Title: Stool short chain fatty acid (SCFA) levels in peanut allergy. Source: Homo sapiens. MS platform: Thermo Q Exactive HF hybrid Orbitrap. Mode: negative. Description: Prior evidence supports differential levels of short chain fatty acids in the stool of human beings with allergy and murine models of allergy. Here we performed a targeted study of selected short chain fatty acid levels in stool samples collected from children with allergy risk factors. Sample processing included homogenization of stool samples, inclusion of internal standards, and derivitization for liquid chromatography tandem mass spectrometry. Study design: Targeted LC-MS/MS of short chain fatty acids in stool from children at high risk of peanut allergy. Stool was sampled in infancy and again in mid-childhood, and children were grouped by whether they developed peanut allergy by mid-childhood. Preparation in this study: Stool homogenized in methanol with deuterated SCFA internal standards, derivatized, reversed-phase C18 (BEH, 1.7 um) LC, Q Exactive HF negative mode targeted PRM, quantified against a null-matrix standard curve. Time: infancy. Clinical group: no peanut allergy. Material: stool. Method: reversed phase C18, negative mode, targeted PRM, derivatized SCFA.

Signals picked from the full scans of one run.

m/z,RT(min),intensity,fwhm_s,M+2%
367.9070,5.67,1.2e4,11,-
245.1607,5.67,8.2e3,6,-
169.0864,5.67,7.7e3,10,-
243.0115,5.67,6.4e3,2,-
342.8252,5.67,6.2e3,5,-
385.8342,5.67,6.2e3,2,-
252.9036,5.67,6.1e3,3,-
223.9020,5.67,1.2e4,8,-
294.8855,5.67,1.2e4,6,-
416.8475,5.67,1.1e4,11,-
390.8751,5.67,8.3e3,11,-
189.0529,5.67,5.8e3,4,-
277.9368,5.67,5.4e3,6,-
187.0971,5.68,9.7e3,11,-
401.9261,5.68,7.9e3,7,-
242.8762,5.68,6.8e3,10,-
166.0129,5.68,5.2e3,2,-
300.9195,5.68,7.3e3,3,-
174.9333,5.68,7.2e3,10,-
166.9426,5.68,6.4e3,4,-
369.9223,5.68,6.2e3,2,-
180.9292,5.69,1.2e4,14,-
320.8646,5.69,7.4e3,2,-
396.8822,5.69,6.8e3,2,-
199.0582,5.69,1.1e4,4,-
247.9626,5.69,9.9e3,12,-
314.9245,5.69,9.4e3,8,-
169.0500,5.69,2.0e4,2,-
344.1104,5.69,1.3e4,2,-
162.9817,5.69,9.7e3,1,-
327.9744,5.70,1.3e4,12,-
291.9561,5.70,8.4e3,1,-
328.8948,5.70,1.7e4,11,-
374.9071,5.70,1.6e4,37,-
399.9204,5.70,1.5e4,12,-
413.8900,5.70,1.2e4,13,-
156.8943,5.70,7.9e3,8,-
399.9578,5.71,2.3e4,6,-
414.8905,5.71,8.3e3,3,-
462.8791,5.71,2.4e4,7,-
235.8616,5.71,1.9e4,19,-
294.9537,5.71,1.7e4,4,-
333.0515,5.72,1.8e4,3,-
277.0024,5.72,2.4e4,8,-
196.3433,5.72,1.7e4,5,-
192.9323,5.72,1.6e4,15,-
197.8115,5.72,1.4e4,3,-
151.0117,5.72,1.2e4,9,-
336.8592,5.73,2.1e4,10,-
150.0188,5.73,2.0e4,5,-
275.9815,5.73,1.5e4,8,-
333.9671,5.73,2.8e4,6,-
295.0530,5.73,2.7e4,4,-
320.9194,5.73,2.5e4,7,-
174.9958,5.73,2.2e4,4,-
176.0459,5.73,2.1e4,6,-
316.8749,5.73,2.1e4,34,-
179.0648,5.73,1.6e4,5,-
450.0719,5.74,2.1e4,7,-
338.0045,5.74,1.7e4,6,-
282.1120,5.74,1.6e4,4,-
448.0715,5.74,3.0e4,6,-
425.0991,5.74,3.0e4,5,-
230.8869,5.74,2.3e4,11,-
236.0470,5.74,1.9e4,2,-
320.9040,5.74,1.8e4,3,-
343.0755,5.74,1.4e4,7,-
169.0500,5.74,1.3e4,6,-
291.0586,5.75,2.2e4,5,-
340.0033,5.75,2.1e4,5,-
327.1395,5.75,1.7e4,6,-
261.0691,5.75,1.6e4,6,-
324.8594,5.75,1.4e4,1,-
174.9142,5.75,2.7e4,15,-
293.9824,5.75,2.4e4,6,-
339.9879,5.75,2.1e4,6,-
447.0532,5.75,1.8e4,5,-
407.9911,5.76,2.4e4,7,-
273.0925,5.76,2.1e4,5,-
157.0498,5.76,1.8e4,5,-
322.9047,5.76,1.6e4,5,-
471.9570,5.76,1.3e4,6,-
311.9348,5.76,2.7e4,71,-
474.9552,5.76,2.4e4,6,-
302.8995,5.76,2.4e4,155,-
296.9725,5.76,2.1e4,7,-
428.1090,5.76,2.1e4,6,-
320.0660,5.76,1.9e4,3,-
248.9189,5.76,1.9e4,4,-
356.8311,5.76,1.8e4,38,-
369.9061,5.76,1.5e4,42,-
468.9381,5.76,1.4e4,3,-
323.9007,5.76,1.3e4,19,-
495.8468,5.76,1.1e4,3,-
443.8661,5.77,2.9e4,158,-
203.3274,5.77,2.6e4,3,-
292.0250,5.77,2.6e4,5,-
295.9825,5.77,2.6e4,6,-
407.9709,5.77,2.6e4,5,-
295.9646,5.77,2.4e4,7,-
200.1659,5.77,2.3e4,3,-
330.9482,5.77,1.8e4,7,-
316.8877,5.77,1.7e4,5,-
226.9274,5.77,1.6e4,5,-
213.1040,5.77,1.6e4,4,-
330.8996,5.77,1.5e4,17,-
292.9872,5.77,1.4e4,4,-
222.9614,5.77,1.3e4,4,-
181.0153,5.77,1.2e4,6,-
259.9096,5.77,2.8e4,7,-
174.9965,5.77,2.3e4,4,-
235.9908,5.77,2.1e4,9,-
291.9562,5.77,1.4e4,3,-
398.0824,5.77,1.4e4,3,-
207.9837,5.77,1.3e4,3,-
317.9519,5.77,1.3e4,4,-
405.8768,5.77,1.3e4,42,-
250.9649,5.77,1.2e4,9,-
181.9371,5.77,1.2e4,13,-
273.9838,5.78,1.5e4,6,-
297.8277,5.78,1.1e4,3,-
247.9626,5.78,1.1e4,4,-
290.9483,5.78,2.0e4,8,-
257.9193,5.78,1.7e4,3,-
174.0014,5.78,9.6e3,2,-
200.1658,5.79,1.7e4,1,-
155.0306,5.79,1.7e4,2,-
187.0971,5.79,1.3e4,3,-
250.8843,5.79,1.0e4,22,-
430.8626,5.79,8.6e3,23,-
416.8474,5.79,8.4e3,22,-
437.8491,5.80,2.0e4,7,-
204.9664,5.80,1.9e4,3,-
279.9550,5.80,1.5e4,65,-
179.9806,5.80,1.3e4,4,-
162.9817,5.80,1.1e4,2,-
188.2238,5.80,9.6e3,2,-
239.0149,5.80,8.8e3,8,-
180.9295,5.80,1.4e4,5,-
151.0393,5.80,9.5e3,13,-
163.0394,5.80,8.1e3,5,-
326.8549,5.80,8.1e3,48,-
210.9834,5.81,1.4e4,22,-
305.8611,5.81,1.1e4,22,-
234.9342,5.81,9.6e3,42,-
377.8579,5.81,7.2e3,2,-
199.0971,5.81,6.6e3,2,-
199.8983,5.81,1.3e4,2,-
172.9820,5.81,1.3e4,35,-
350.8588,5.81,1.2e4,26,-
190.8880,5.81,1.0e4,4,-
226.9004,5.81,7.0e3,8,-
356.9413,5.81,6.4e3,20,-
298.9439,5.82,2.5e4,154,-
373.9058,5.82,1.6e4,3,-
424.8188,5.82,1.4e4,19,-
421.8429,5.82,9.6e3,22,-
389.8922,5.82,8.1e3,2,-
453.8218,5.82,7.2e3,2,-
287.9131,5.82,6.1e3,3,-
315.8642,5.82,8.8e3,4,-
187.9341,5.82,7.5e3,2,-
152.9246,5.82,7.4e3,31,-
172.4290,5.82,5.4e3,2,-
249.9193,5.83,1.1e4,66,-
271.9248,5.83,9.3e3,28,-
339.9117,5.83,7.4e3,3,-
417.9258,5.83,6.5e3,5,-
228.9941,5.83,6.4e3,13,-
301.0310,5.83,8.3e3,7,-
385.8342,5.83,6.9e3,3,-
187.8884,5.83,6.4e3,6,-
180.8125,5.84,9.5e3,4,-
271.9022,5.84,7.1e3,63,-
492.8064,5.84,6.6e3,18,-
174.9965,5.84,2.3e4,4,-
235.9904,5.84,1.8e4,4,-
401.1715,5.84,1.4e4,3,-
343.8675,5.84,1.4e4,65,-
181.0159,5.84,1.0e4,4,-
325.8627,5.84,7.9e3,11,-
190.9749,5.84,7.3e3,2,-
309.8800,5.84,6.7e3,29,-
447.1771,5.84,6.5e3,2,-
243.0106,5.84,5.6e3,4,-
344.9796,5.84,5.6e3,2,-
294.9152,5.84,5.4e3,4,-
194.9664,5.84,5.2e3,2,-
324.9430,5.85,1.1e4,12,-
207.9841,5.85,7.7e3,4,-
171.0194,5.85,6.8e3,2,-
177.9517,5.85,6.5e3,5,-
197.9227,5.85,6.4e3,17,-
226.9695,5.85,6.2e3,6,-
240.9248,5.85,5.5e3,6,-
154.8977,5.85,9.5e3,5,-
272.9446,5.86,5.8e3,3,-
225.9156,5.86,6.8e3,20,-
156.8943,5.86,6.5e3,6,-
287.0638,5.86,6.5e3,4,-
241.8921,5.86,1.5e4,28,-
355.8938,5.86,7.2e3,7,-
377.8580,5.86,6.9e3,18,-
300.9196,5.86,5.1e3,5,-
168.9054,5.87,8.2e3,6,-
404.8468,5.87,5.9e3,8,-
383.8521,5.87,5.6e3,4,-
207.0508,5.87,5.4e3,2,-
339.9120,5.87,9.4e3,3,-
475.8606,5.87,5.3e3,6,-
489.8717,5.87,5.3e3,6,-
454.2581,5.88,2.2e4,3,-
277.9145,5.88,1.7e4,25,-
423.8437,5.88,6.1e3,8,-
402.8993,5.88,5.9e3,19,-
219.8625,5.88,5.7e3,3,-
188.8872,5.88,5.7e3,5,-
170.8326,5.88,5.6e3,2,-
174.9144,5.88,2.4e4,3,-
391.8885,5.88,6.6e3,21,-
482.8124,5.88,6.0e3,15,-
377.8443,5.88,5.7e3,9,-
231.9555,5.88,5.3e3,3,-
378.8457,5.89,7.4e3,11,-
420.8602,5.89,7.3e3,46,-
369.9223,5.89,5.6e3,4,-
199.8992,5.89,1.6e4,4,-
369.8613,5.90,1.3e4,66,-
282.8800,5.90,8.9e3,10,-
220.9128,5.90,6.8e3,7,-
384.8629,5.90,9.4e3,64,-
334.8810,5.90,7.5e3,19,-
284.9546,5.90,6.3e3,19,-
418.8466,5.90,6.2e3,9,-
277.9370,5.90,5.5e3,2,-
352.8725,5.91,9.5e3,12,-
209.8335,5.91,9.2e3,21,-
158.0144,5.91,7.4e3,8,-
197.1253,5.91,5.9e3,6,-
166.9426,5.91,6.2e3,8,-
174.9964,5.92,2.4e4,7,-
235.9902,5.92,1.7e4,7,-
495.8467,5.92,8.5e3,53,-
339.9115,5.92,8.5e3,4,-
207.9841,5.92,7.8e3,7,-
190.9748,5.92,7.1e3,6,-
363.8890,5.92,6.9e3,4,-
168.9054,5.92,6.3e3,3,-
212.9840,5.92,5.5e3,3,-
181.0158,5.92,1.1e4,7,-
180.8124,5.92,7.0e3,5,-
316.8967,5.92,6.4e3,40,-
199.0972,5.92,6.2e3,19,-
228.9029,5.92,6.1e3,19,-
344.9796,5.92,5.8e3,4,-
301.8784,5.92,5.7e3,3,-
194.9663,5.92,5.5e3,5,-
243.0107,5.93,5.8e3,7,-
411.8818,5.93,5.5e3,13,-
178.9038,5.93,5.6e3,8,-
231.9556,5.93,5.2e3,7,-
392.8469,5.94,9.3e3,17,-
283.9472,5.94,7.2e3,34,-
394.1197,5.94,1.1e4,3,-
257.8194,5.94,7.5e3,20,-
259.9198,5.95,1.2e4,59,-
235.9625,5.95,9.0e3,8,-
268.0942,5.95,6.5e3,3,-
161.8841,5.95,5.5e3,3,-
210.9298,5.95,5.5e3,5,-
291.0740,5.95,1.1e4,3,-
354.0697,5.95,9.6e3,3,-
227.9667,5.95,6.9e3,17,-
170.8326,5.95,6.5e3,13,-
282.9500,5.96,1.4e4,64,-
453.8217,5.96,6.7e3,9,-
300.9323,5.96,6.0e3,2,-
207.8365,5.97,2.7e4,63,-
200.9975,5.97,2.0e4,6,-
171.0194,5.97,8.9e3,13,-
252.9036,5.97,8.6e3,14,-
363.8903,5.97,7.0e3,12,-
308.9362,5.97,6.5e3,3,-
398.8871,5.97,5.7e3,4,-
280.9415,5.97,5.3e3,1,-
339.9116,5.97,8.9e3,4,-
255.8223,5.97,7.3e3,13,-
162.9818,5.97,5.6e3,10,-
301.0310,5.98,6.5e3,4,-
185.0427,5.98,6.0e3,11,-
169.0112,5.98,5.1e3,6,-
180.8122,5.98,1.0e4,14,-
260.9203,5.98,6.5e3,3,-
205.8394,5.98,2.9e4,22,-
234.7615,5.98,7.9e3,19,-
189.8702,5.98,5.7e3,6,-
174.9141,5.99,2.4e4,7,-
187.8606,5.99,9.5e3,21,-
202.9606,5.99,8.5e3,25,-
232.9981,5.99,7.8e3,54,-
396.8823,5.99,5.9e3,20,-
237.9077,5.99,5.5e3,10,-
385.9395,5.99,5.5e3,3,-
259.9163,5.99,6.4e3,3,-
394.1195,5.99,6.3e3,2,-
489.8716,5.99,5.5e3,3,-
239.1229,6.00,6.0e3,1,-
305.9180,6.01,1.6e4,55,-
389.8924,6.01,5.9e3,5,-
318.9526,6.01,5.8e3,4,-
201.8948,6.01,5.5e3,2,-
370.8693,6.01,5.4e3,3,-
316.9065,6.01,7.7e3,19,-
155.8734,6.01,6.6e3,13,-
278.9714,6.01,5.6e3,10,-
194.9663,6.01,5.6e3,2,-
410.8131,6.01,5.2e3,3,-
292.9093,6.01,1.9e4,126,-
181.9169,6.01,9.7e3,58,-
365.8898,6.01,9.3e3,2,-
325.9068,6.01,8.1e3,17,-
339.9118,6.01,7.9e3,3,-
187.9341,6.01,6.4e3,17,-
250.8877,6.01,6.3e3,11,-
187.8884,6.01,5.9e3,10,-
265.8902,6.02,2.0e4,67,-
180.8129,6.02,8.8e3,7,-
174.9333,6.02,7.8e3,14,-
212.9841,6.02,7.3e3,5,-
294.9152,6.02,6.2e3,11,-
188.8871,6.02,6.1e3,2,-
390.8750,6.02,7.3e3,14,-
226.9005,6.03,5.9e3,8,-
320.8646,6.03,5.4e3,2,-
210.9295,6.03,5.1e3,5,-
207.9842,6.03,7.6e3,4,-
190.9747,6.03,7.1e3,20,-
174.9966,6.04,2.3e4,4,-
235.9905,6.04,1.7e4,4,-
181.0158,6.04,1.2e4,4,-
415.8673,6.04,8.2e3,52,-
227.9242,6.04,7.9e3,19,-
199.8991,6.04,1.5e4,7,-
284.0892,6.04,1.2e4,4,-
351.9013,6.04,9.0e3,24,-
180.9121,6.04,7.4e3,28,-
475.8605,6.04,6.1e3,9,-
237.9561,6.04,5.8e3,10,-
288.9149,6.04,5.4e3,3,-
308.9074,6.04,5.2e3,2,-
229.9155,6.04,5.1e3,2,-
189.8576,6.05,6.0e3,12,-
354.8962,6.05,8.3e3,13,-
259.9164,6.05,7.8e3,7,-
189.0528,6.05,6.6e3,17,-
153.9960,6.06,1.3e4,3,-
288.9014,6.06,7.9e3,56,-
228.9635,6.06,5.9e3,21,-
250.9159,6.06,5.7e3,5,-
352.9198,6.06,5.3e3,13,-
200.9192,6.06,5.1e3,10,-
339.9114,6.06,7.9e3,3,-
169.0864,6.06,6.1e3,14,-
260.9203,6.06,5.2e3,8,-
199.8992,6.07,1.3e4,2,-
190.8811,6.07,7.1e3,29,-
453.8217,6.07,5.9e3,10,-
265.1310,6.07,5.9e3,2,-
369.9223,6.07,6.7e3,7,-
300.9195,6.08,8.1e3,22,-
188.8872,6.08,8.1e3,5,-
263.8896,6.08,7.2e3,18,-
277.9370,6.08,6.7e3,9,-
168.9483,6.08,5.1e3,9,-
265.9109,6.08,5.1e3,4,-
187.9921,6.09,6.8e3,5,-
385.8341,6.09,6.3e3,17,-
270.9489,6.09,5.9e3,4,-
296.0892,6.09,1.8e4,3,-
339.9110,6.09,9.4e3,4,-
226.9696,6.09,7.7e3,25,-
228.9940,6.09,7.1e3,6,-
207.9841,6.10,7.7e3,8,-
219.8625,6.10,7.0e3,13,-
194.9664,6.10,5.1e3,13,-
174.9150,6.10,2.2e4,1,-
267.8483,6.10,9.9e3,52,-
301.0310,6.10,6.8e3,7,-
418.8466,6.11,5.4e3,6,-
177.9517,6.11,5.3e3,3,-
369.9223,6.12,7.2e3,4,-
199.8992,6.12,1.3e4,4,-
489.8303,6.12,8.1e3,21,-
252.9036,6.12,6.5e3,10,-
266.9103,6.12,6.4e3,11,-
437.8146,6.12,6.4e3,7,-
230.7663,6.13,9.0e3,19,-
154.9275,6.13,6.4e3,19,-
353.1473,6.13,5.9e3,2,-
186.9335,6.13,5.9e3,3,-
